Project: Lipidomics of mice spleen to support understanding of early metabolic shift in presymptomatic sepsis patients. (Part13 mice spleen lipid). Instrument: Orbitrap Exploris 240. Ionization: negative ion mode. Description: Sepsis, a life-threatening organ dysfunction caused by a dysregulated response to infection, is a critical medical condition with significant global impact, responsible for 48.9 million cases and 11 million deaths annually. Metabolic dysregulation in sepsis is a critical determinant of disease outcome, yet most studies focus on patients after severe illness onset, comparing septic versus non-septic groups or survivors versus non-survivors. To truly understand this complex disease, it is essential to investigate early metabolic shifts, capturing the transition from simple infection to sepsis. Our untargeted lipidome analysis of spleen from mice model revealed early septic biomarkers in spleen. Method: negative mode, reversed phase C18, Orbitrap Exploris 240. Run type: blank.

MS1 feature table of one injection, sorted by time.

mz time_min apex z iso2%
944.020 6.40 1.0e6 1 57
1030.047 6.40 3.6e5 1 -
1020.019 6.40 3.6e5 1 67
931.144 6.40 2.4e5 - -
1009.125 6.40 2.2e5 1 -
1019.020 6.40 2.2e5 - -
1094.037 6.41 1.1e5 - -
221.025 6.43 1.8e5 - -
1104.066 6.43 1.5e5 1 47
1102.067 6.43 1.1e5 1 -
219.892 6.43 1.1e5 - -
493.242 6.45 1.6e5 - -
261.892 6.45 1.5e5 - -
219.845 6.46 5.8e5 - -
205.840 6.46 4.1e5 - -
215.868 6.46 2.8e5 - -
217.865 6.46 1.7e5 - -
229.920 6.46 1.6e5 - -
303.939 6.46 1.6e5 - -
221.842 6.47 3.8e5 - -
210.950 6.47 3.5e5 - -
256.955 6.47 3.3e5 - -
255.822 6.47 1.4e5 - -
788.073 6.47 1.4e5 1 -
229.874 6.47 1.4e5 - -
239.949 6.47 1.3e5 - -
207.837 6.48 4.4e5 - -
780.042 6.48 2.3e5 1 -
778.044 6.48 2.0e5 1 -
769.149 6.48 1.6e5 1 -
299.002 6.48 1.5e5 - -
209.834 6.48 1.4e5 - -
231.918 6.48 1.2e5 - -
341.049 6.49 2.1e5 - -
225.897 6.49 1.6e5 - -
892.086 6.50 1.5e5 1 -
492.109 6.50 1.1e5 - -
806.041 6.54 9.5e5 - -
842.072 6.54 6.6e5 - -
835.044 6.54 5.8e5 - -
758.173 6.54 5.6e5 - -
863.163 6.54 5.4e5 - -
833.119 6.54 5.3e5 - -
844.014 6.54 3.6e5 - -
887.054 6.54 3.4e5 - -
339.200 6.54 2.5e5 - -
842.147 6.55 8.5e5 - -
844.147 6.55 6.0e5 - -
865.163 6.55 5.1e5 - -
772.146 6.55 4.4e5 - -
826.100 6.57 8.4e5 - -
879.078 6.57 6.5e5 - -
1420.262 6.58 7.4e5 - -
886.053 6.58 7.0e5 - -
834.117 6.58 6.9e5 1 53
766.096 6.58 5.8e5 1 -
783.100 6.58 4.9e5 1 -
829.046 6.58 4.9e5 - -
568.088 6.58 4.2e5 - -
871.046 6.58 3.5e5 - -
769.191 6.58 3.3e5 - -
434.872 6.58 2.8e5 - -
1421.264 6.59 1.1e6 1 77
611.132 6.59 9.7e5 1 -
843.149 6.59 7.8e5 - -
807.042 6.59 7.3e5 - -
203.074 6.60 9.2e5 - -
878.077 6.60 7.8e5 - -
825.059 6.60 5.3e5 - -
742.155 6.60 4.7e5 1 -
888.051 6.60 4.6e5 - -
227.495 6.60 4.4e5 - -
813.194 6.60 3.1e5 - -
297.153 6.60 2.3e5 - -
896.083 6.61 7.8e5 1 -
773.143 6.61 7.4e5 1 -
567.089 6.61 6.8e5 - -
843.070 6.61 6.2e5 - -
868.048 6.62 9.4e5 1 80
776.067 6.62 5.9e5 1 -
754.178 6.62 5.6e5 - -
201.071 6.62 3.9e5 - -
832.092 6.63 1.2e6 - -
824.060 6.63 1.1e6 - -
771.146 6.63 7.1e5 - -
827.100 6.63 4.5e5 - -
880.075 6.64 4.0e5 - -
803.101 6.65 3.9e5 1 -
931.131 6.65 2.3e5 - -
929.133 6.65 2.2e5 - -
846.085 6.65 1.8e5 - -
833.088 6.66 2.3e5 - -
555.230 6.68 2.1e5 - -
953.123 6.68 1.9e5 - -
959.072 6.70 3.0e5 - -
968.101 6.70 2.6e5 - -
966.104 6.70 2.4e5 - -
949.178 6.70 2.3e5 1 -
553.232 6.70 2.2e5 - -
256.955 6.71 3.8e5 - -
947.178 6.71 3.1e5 - -
957.073 6.71 3.0e5 - -
493.242 6.72 1.8e5 - -
217.866 6.73 2.8e5 - -
229.920 6.73 2.4e5 - -
967.103 6.73 2.3e5 - -
969.101 6.73 1.7e5 1 -
960.069 6.74 2.7e5 1 -
255.822 6.75 1.8e5 - -
939.161 6.78 3.4e5 1 70
962.077 6.80 2.9e5 1 64
952.051 6.81 7.0e5 1 108
944.020 6.81 5.6e5 1 52
942.022 6.81 4.4e5 1 -
727.107 6.81 1.9e5 1 47
942.159 6.81 1.7e5 1 -
933.126 6.82 5.0e5 1 65
817.157 6.82 3.4e5 - -
818.157 6.82 2.9e5 1 42
221.842 6.84 4.6e5 - -
210.950 6.84 4.0e5 - -
1007.147 6.85 3.8e5 1 -
257.819 6.85 1.8e5 - -
1028.050 6.88 7.4e5 1 107
205.840 6.88 5.3e5 - -
1009.130 6.88 4.9e5 1 -
896.154 6.88 3.2e5 - -
1038.078 6.88 2.0e5 1 73
956.149 6.88 1.5e5 1 77
1020.018 6.90 7.5e5 1 56
1018.021 6.90 5.5e5 1 -
215.868 6.90 3.9e5 - -
231.917 6.90 1.7e5 - -
1027.069 6.90 1.3e5 - -
221.889 6.90 1.3e5 - -
803.103 6.91 2.7e5 1 65
305.936 6.98 1.1e5 - -
502.138 7.01 1.4e5 - -
1094.037 7.02 1.2e5 1 68
1102.067 7.03 1.7e5 1 -
1104.066 7.04 2.0e5 1 48
303.939 7.04 1.7e5 - -
1026.068 7.04 1.4e5 - -
850.624 7.04 1.2e5 1 -
1083.144 7.04 1.1e5 1 74
877.123 7.04 1.0e5 - -
261.892 7.08 2.0e5 - -
263.889 7.08 1.4e5 - -
219.845 7.10 6.3e5 - -
209.834 7.10 1.9e5 - -
219.892 7.10 1.4e5 - -
221.025 7.11 2.3e5 - -
207.837 7.12 5.7e5 - -
299.002 7.13 1.7e5 - -
895.093 7.18 1.9e5 - -
922.170 7.18 1.8e5 - -
921.174 7.18 1.8e5 - -
922.096 7.18 1.3e5 1 -
910.114 7.19 6.7e5 1 16
202.079 7.19 6.3e5 1 -
815.232 7.19 1.6e5 1 51
203.087 7.20 2.0e5 - -
904.128 7.20 1.7e5 1 -
956.098 7.20 1.5e5 1 101
901.244 7.20 1.2e5 1 47
916.146 7.22 6.0e5 1 56
859.198 7.22 3.2e5 1 68
894.093 7.22 2.4e5 - -
817.158 7.22 2.0e5 - -
920.173 7.22 2.0e5 - -
931.201 7.22 1.4e5 1 51
912.135 7.22 1.4e5 1 63
863.158 7.22 1.3e5 1 72
727.108 7.22 1.1e5 1 64
911.063 7.23 2.5e5 1 52
919.095 7.23 2.4e5 1 103
909.065 7.23 2.3e5 1 -
933.132 7.23 2.0e5 1 62
948.070 7.23 1.9e5 1 61
818.157 7.23 1.9e5 1 38
942.024 7.23 1.5e5 1 -
946.072 7.23 1.5e5 1 -
964.075 7.23 1.5e5 1 52
952.052 7.24 1.9e5 1 88
944.021 7.24 1.7e5 1 53
894.156 7.24 1.6e5 - -
893.151 7.26 1.5e5 - -
895.155 7.27 1.2e5 - -
1028.050 7.28 1.3e5 1 86
1009.132 7.28 1.1e5 - -
968.105 7.37 1.1e5 1 71
902.000 7.51 2.9e5 - -
907.996 7.53 1.4e5 - -
912.029 7.54 5.6e5 1 110
904.000 7.54 3.9e5 1 61
967.093 7.54 1.9e5 - -
489.829 7.54 1.6e5 - -
226.966 7.54 1.2e5 - -
902.178 7.54 1.2e5 - -
576.862 7.54 1.1e5 - -
916.114 7.55 1.0e5 - -
921.082 7.56 7.3e5 - -
920.081 7.56 6.3e5 - -
892.170 7.56 5.4e5 - -
859.185 7.56 3.7e5 - -
981.060 7.56 2.7e5 1 85
967.028 7.56 1.7e5 - -
881.153 7.56 1.7e5 - -
906.997 7.56 1.5e5 - -
955.117 7.56 1.5e5 - -
671.100 7.56 1.3e5 - -
653.087 7.56 1.2e5 - -
446.905 7.56 1.1e5 - -
953.116 7.56 1.1e5 - -
817.156 7.57 1.1e6 1 75
789.144 7.57 1.1e6 1 63
952.050 7.57 1.1e6 1 99
945.083 7.57 7.6e5 1 68
894.166 7.57 4.5e5 1 -
930.115 7.57 4.3e5 1 -
860.186 7.57 3.7e5 1 46
946.155 7.57 2.7e5 - -
855.132 7.57 2.2e5 1 49
853.134 7.57 2.0e5 1 -
1001.094 7.57 2.0e5 1 -
1000.092 7.57 2.0e5 - -
880.153 7.57 1.7e5 - -
421.226 7.57 1.3e5 - -
227.492 7.57 1.2e5 - -
944.020 7.58 1.0e6 1 65
942.021 7.58 8.6e5 1 -
727.107 7.58 6.6e5 1 49
203.074 7.58 2.6e5 - -
378.918 7.58 1.9e5 - -
996.027 7.58 1.4e5 - -
954.117 7.58 1.3e5 - -
203.087 7.59 6.3e5 - -
815.178 7.59 4.6e5 1 -
893.167 7.59 4.5e5 - -
837.186 7.59 2.7e5 1 -
966.089 7.59 1.8e5 - -
811.126 7.59 1.7e5 - -
806.195 7.60 2.6e5 - -
931.154 7.60 1.9e5 - -
948.018 7.60 1.8e5 - -
201.071 7.60 1.6e5 - -
803.196 7.61 1.0e6 1 54
239.949 7.62 3.1e5 - -
965.083 7.62 2.6e5 - -
225.897 7.62 2.3e5 - -
352.853 7.62 2.2e5 - -
320.886 7.62 2.1e5 - -
950.095 7.62 1.2e5 - -
840.045 7.62 1.1e5 - -
807.194 7.63 1.6e5 - -
294.885 7.66 1.6e5 - -
445.084 7.66 1.5e5 - -
685.151 7.66 1.4e5 - -
922.027 7.66 1.2e5 1 -
918.031 7.67 1.8e5 - -
918.089 7.67 1.7e5 - -
890.046 7.67 1.5e5 - -
918.166 7.67 1.5e5 - -
911.069 7.67 1.3e5 - -
641.107 7.67 1.1e5 - -
820.187 7.68 8.6e5 - -
907.060 7.68 6.2e5 1 -
822.186 7.68 5.5e5 1 -
915.090 7.68 5.2e5 - -
906.061 7.68 4.4e5 - -
881.061 7.68 2.8e5 - -
594.122 7.68 2.3e5 - -
943.068 7.68 1.6e5 - -
714.147 7.69 4.4e5 - -
715.145 7.69 3.8e5 1 -
829.193 7.69 3.5e5 1 66
917.165 7.69 1.4e5 - -
871.184 7.70 8.0e5 - -
890.091 7.70 5.6e5 1 -
713.146 7.70 5.4e5 - -
847.086 7.70 2.6e5 1 85
920.030 7.70 2.5e5 1 -
757.190 7.70 2.3e5 1 57
505.051 7.70 1.6e5 - -
919.097 7.70 1.5e5 - -
821.188 7.71 7.0e5 - -
916.091 7.71 5.2e5 1 -
880.061 7.71 4.7e5 - -
944.068 7.71 2.5e5 - -
919.032 7.71 1.5e5 - -
941.147 7.71 1.4e5 1 67
946.067 7.71 1.1e5 - -
905.060 7.72 6.1e5 - -
900.121 7.72 2.1e5 1 -
952.097 7.72 1.9e5 1 75
942.068 7.72 1.8e5 - -
824.184 7.72 1.4e5 - -
492.109 7.73 1.1e5 - -
341.049 7.77 2.8e5 - -
220.814 7.78 1.1e5 - -
875.072 7.84 1.6e5 1 91
867.037 7.85 1.7e5 1 52
840.042 7.85 1.1e5 1 -
862.092 7.86 1.1e6 1 87
842.034 7.86 1.0e6 1 -
872.119 7.86 2.1e5 1 54
815.173 7.86 1.6e5 1 63
850.069 7.86 1.6e5 - -
865.040 7.86 1.3e5 1 -
932.104 7.88 2.3e5 - -
903.154 7.89 2.5e5 - -
935.105 7.89 1.3e5 1 43
1040.074 7.89 1.2e5 1 -
922.078 7.90 4.9e5 1 106
1020.017 7.90 2.5e5 1 60
950.178 7.90 2.2e5 1 35
896.192 7.90 1.7e5 1 75
835.188 7.90 1.5e5 1 37
521.083 7.90 1.2e5 - -
947.182 7.91 5.5e5 - -
869.164 7.91 5.2e5 1 97
960.052 7.91 4.7e5 1 52
958.055 7.91 4.1e5 1 -
1028.048 7.91 2.8e5 1 102
879.194 7.91 2.1e5 1 -
1018.019 7.92 2.1e5 1 -
904.155 7.92 2.0e5 1 50
567.088 7.92 1.5e5 1 30
970.087 7.92 1.2e5 - -
1009.128 7.93 2.0e5 1 80
219.892 7.95 1.2e5 - -
966.102 8.00 2.8e5 1 94
956.072 8.00 2.1e5 1 -
1069.066 8.01 6.2e5 - -
1056.097 8.01 3.6e5 - -
1093.103 8.02 3.5e5 1 -
638.833 8.02 1.6e5 - -
1090.103 8.03 4.4e5 - -
1038.131 8.03 2.7e5 - -
1102.131 8.03 2.0e5 - -
1072.063 8.04 2.8e5 - -
1053.094 8.04 2.8e5 - -
995.197 8.04 1.9e5 - -
993.201 8.04 1.8e5 - -
1065.128 8.04 1.6e5 - -
1026.196 8.05 8.7e5 - -
1020.222 8.05 8.6e5 - -
953.129 8.05 7.1e5 - -
955.124 8.05 4.9e5 1 -
1067.069 8.05 4.8e5 - -
1005.152 8.05 4.3e5 1 81
1054.093 8.05 3.7e5 - -
1057.098 8.05 3.5e5 - -
1100.132 8.05 3.0e5 - -
803.106 8.05 1.9e5 - -
1053.156 8.06 1.1e6 1 -
893.156 8.06 7.2e5 1 69
372.901 8.06 3.9e5 - -
1064.224 8.06 3.1e5 - -
1028.098 8.06 2.8e5 - -
1048.158 8.06 1.6e5 - -
996.123 8.07 3.2e5 - -
508.875 8.07 2.6e5 - -
248.900 8.07 2.5e5 - -
1118.136 8.07 2.4e5 - -
317.072 8.07 1.9e5 - -
1070.064 8.08 7.6e5 1 -
954.127 8.08 6.9e5 - -
203.074 8.08 5.6e5 - -
1092.102 8.08 5.2e5 - -
729.177 8.08 3.6e5 1 -
1110.109 8.08 3.0e5 - -
1034.155 8.08 2.6e5 - -
1065.211 8.08 2.5e5 - -
464.114 8.08 2.4e5 - -
998.122 8.08 2.2e5 - -
237.812 8.08 2.0e5 - -
1103.131 8.08 1.9e5 - -
1019.221 8.09 8.9e5 - -
1068.066 8.09 7.5e5 - -
952.332 8.09 5.8e5 1 -
1066.068 8.09 5.7e5 - -
1055.094 8.09 5.3e5 - -
976.233 8.09 4.6e5 - -
1091.103 8.09 4.0e5 - -
985.213 8.09 3.5e5 - -
1029.098 8.09 3.0e5 - -
227.494 8.09 2.9e5 - -
201.071 8.09 2.9e5 - -
787.164 8.09 2.6e5 - -
741.159 8.10 1.1e6 1 -
440.888 8.10 4.1e5 - -
288.936 8.10 3.7e5 - -
1101.134 8.10 3.0e5 - -
1073.178 8.10 2.9e5 - -
294.885 8.10 2.2e5 - -
1085.131 8.10 2.0e5 - -
238.062 8.10 1.6e5 - -
579.070 8.12 9.2e5 1 41
669.119 8.12 7.8e5 1 48
